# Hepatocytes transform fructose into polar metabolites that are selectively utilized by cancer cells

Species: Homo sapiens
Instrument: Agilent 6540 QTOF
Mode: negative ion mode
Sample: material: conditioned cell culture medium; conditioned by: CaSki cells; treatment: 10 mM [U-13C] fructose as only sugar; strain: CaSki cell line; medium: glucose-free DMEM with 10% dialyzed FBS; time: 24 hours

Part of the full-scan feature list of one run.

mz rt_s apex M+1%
108.032 289 1.0e3 -
281.249 289 9.2e2 -
414.773 289 9.0e2 -
253.223 289 6.3e2 -
137.945 289 6.2e2 -
200.907 290 1.6e3 -
336.825 290 1.1e3 -
461.898 290 6.6e2 -
282.982 291 5.8e2 -
179.055 291 5.4e2 -
117.961 292 1.6e3 -
298.867 292 1.3e3 -
105.025 292 7.5e2 -
212.913 292 7.2e2 -
71.014 292 6.4e2 -
224.795 292 6.3e2 -
288.972 292 5.5e2 -
142.019 293 1.6e3 -
204.914 293 1.5e3 -
494.971 293 1.3e3 -
155.080 293 8.1e2 -
121.033 293 7.9e2 -
154.083 293 6.8e2 -
122.000 293 6.3e2 -
488.963 293 5.7e2 -
212.836 294 1.3e3 -
320.850 294 1.2e3 -
325.190 294 1.1e3 -
149.005 294 7.7e2 -
161.954 295 1.5e3 -
594.973 295 8.8e2 -
437.802 295 7.8e2 -
435.811 295 6.0e2 -
119.037 295 5.7e2 -
736.585 296 7.8e2 -
293.114 296 7.6e2 -
123.053 296 7.6e2 -
342.828 296 7.4e2 -
237.125 296 7.0e2 -
118.002 296 6.4e2 -
216.835 296 6.1e2 -
154.919 296 6.0e2 -
57.033 297 7.6e2 -
171.138 297 7.3e2 -
157.125 298 8.9e2 -
266.019 298 6.5e2 -
130.995 298 5.6e2 -
227.205 299 1.1e3 -
140.982 299 8.8e2 -
122.969 299 7.6e2 -
111.006 299 7.1e2 -
180.993 299 6.2e2 -
101.069 300 1.2e3 -
488.968 300 5.7e2 -
199.171 300 5.7e2 -
350.871 301 1.3e3 -
158.911 302 7.6e2 -
944.955 302 6.7e2 -
221.804 303 7.9e2 -
223.802 303 7.9e2 -
127.900 303 7.2e2 -
137.945 303 6.1e2 -
117.050 304 1.8e3 -
244.096 304 5.9e2 -
156.912 307 1.2e3 -
248.077 307 1.2e3 -
115.076 308 8.6e2 -
223.800 308 5.7e2 -
284.272 309 1.7e3 -
281.250 309 9.2e2 -
342.107 309 6.9e2 -
238.983 310 1.8e3 24
188.985 310 1.4e3 -
171.068 310 1.2e3 -
194.909 310 6.6e2 -
172.887 311 1.4e3 -
150.099 311 1.2e3 -
120.952 311 9.3e2 -
174.880 311 7.9e2 -
135.033 311 7.3e2 -
994.949 311 6.7e2 -
277.020 312 1.4e3 -
156.910 312 1.3e3 -
178.842 312 1.1e3 -
122.003 312 6.0e2 -
143.110 312 5.8e2 -
185.078 313 1.9e3 -
277.016 313 1.9e3 -
171.834 313 1.6e3 -
261.134 313 5.7e2 -
288.977 314 1.5e3 -
248.072 314 1.5e3 -
178.845 314 1.3e3 -
225.067 314 1.0e3 -
490.972 314 9.6e2 -
388.974 314 6.8e2 -
280.990 315 9.4e2 -
488.967 315 7.5e2 -
121.030 315 7.1e2 -
257.942 316 1.2e3 -
180.842 316 8.4e2 -
145.062 316 7.7e2 -
173.832 316 6.1e2 -
135.946 317 1.4e3 -
324.985 317 1.2e3 -
108.032 317 6.4e2 -
314.732 317 6.0e2 -
316.726 317 5.6e2 -
175.074 318 1.6e3 -
125.038 318 1.4e3 -
262.080 318 1.1e3 -
242.797 318 8.6e2 -
104.001 318 6.9e2 -
686.209 318 6.2e2 -
278.151 318 5.8e2 -
224.826 318 5.7e2 -
220.054 319 1.7e3 -
444.978 319 1.7e3 -
164.013 319 1.2e3 -
133.014 319 1.2e3 -
154.088 319 1.2e3 -
222.053 319 1.1e3 -
238.117 319 8.7e2 -
111.015 319 7.3e2 -
181.043 319 6.9e2 -
260.071 319 6.1e2 -
184.071 319 5.9e2 -
164.016 320 1.4e3 -
99.971 320 1.2e3 -
148.896 320 8.4e2 -
338.980 320 8.2e2 -
281.255 320 7.8e2 -
237.128 321 1.6e3 -
719.590 321 9.7e2 71
228.865 321 6.0e2 -
245.108 322 8.2e2 -
190.038 322 7.6e2 -
131.959 322 6.9e2 -
273.104 323 1.5e3 -
191.024 323 1.3e3 -
237.125 323 1.2e3 -
91.022 323 1.2e3 -
120.951 323 1.2e3 -
418.188 323 1.1e3 -
216.042 323 1.1e3 -
288.053 323 7.8e2 -
335.238 323 5.9e2 -
524.550 323 5.6e2 -
257.946 324 1.3e3 -
162.078 324 1.1e3 -
176.845 324 9.9e2 -
149.007 324 7.0e2 -
388.969 324 6.9e2 -
224.820 324 6.3e2 -
342.112 324 5.9e2 -
209.940 325 1.8e3 -
232.069 325 1.8e3 -
131.039 325 1.0e3 -
490.971 325 1.0e3 -
218.969 325 8.3e2 -
340.993 325 6.6e2 -
244.790 325 6.4e2 -
282.989 325 6.3e2 -
332.151 326 9.2e2 -
199.075 326 7.7e2 -
210.857 326 6.2e2 -
468.584 326 6.0e2 -
674.413 326 5.5e2 -
175.070 327 1.5e3 -
435.898 327 1.3e3 -
279.041 327 1.3e3 -
380.910 327 1.3e3 -
123.020 327 1.1e3 -
334.919 327 1.1e3 -
738.593 327 8.4e2 -
211.937 327 8.3e2 -
466.588 327 7.5e2 -
974.141 327 5.8e2 -
289.058 328 1.8e3 -
393.282 328 1.5e3 -
114.937 328 1.5e3 -
365.248 328 9.9e2 -
256.771 328 8.4e2 -
258.924 328 7.3e2 -
355.925 328 6.5e2 -
433.901 329 1.3e3 -
276.103 329 7.9e2 -
281.126 329 6.8e2 -
277.939 329 6.4e2 -
199.169 329 6.1e2 -
278.157 329 6.0e2 -
208.868 329 5.9e2 -
600.478 329 5.7e2 -
337.909 329 5.4e2 -
135.030 330 1.8e3 -
436.896 330 1.4e3 -
356.919 330 1.4e3 -
123.025 330 1.0e3 -
299.975 330 1.0e3 -
222.052 330 7.8e2 -
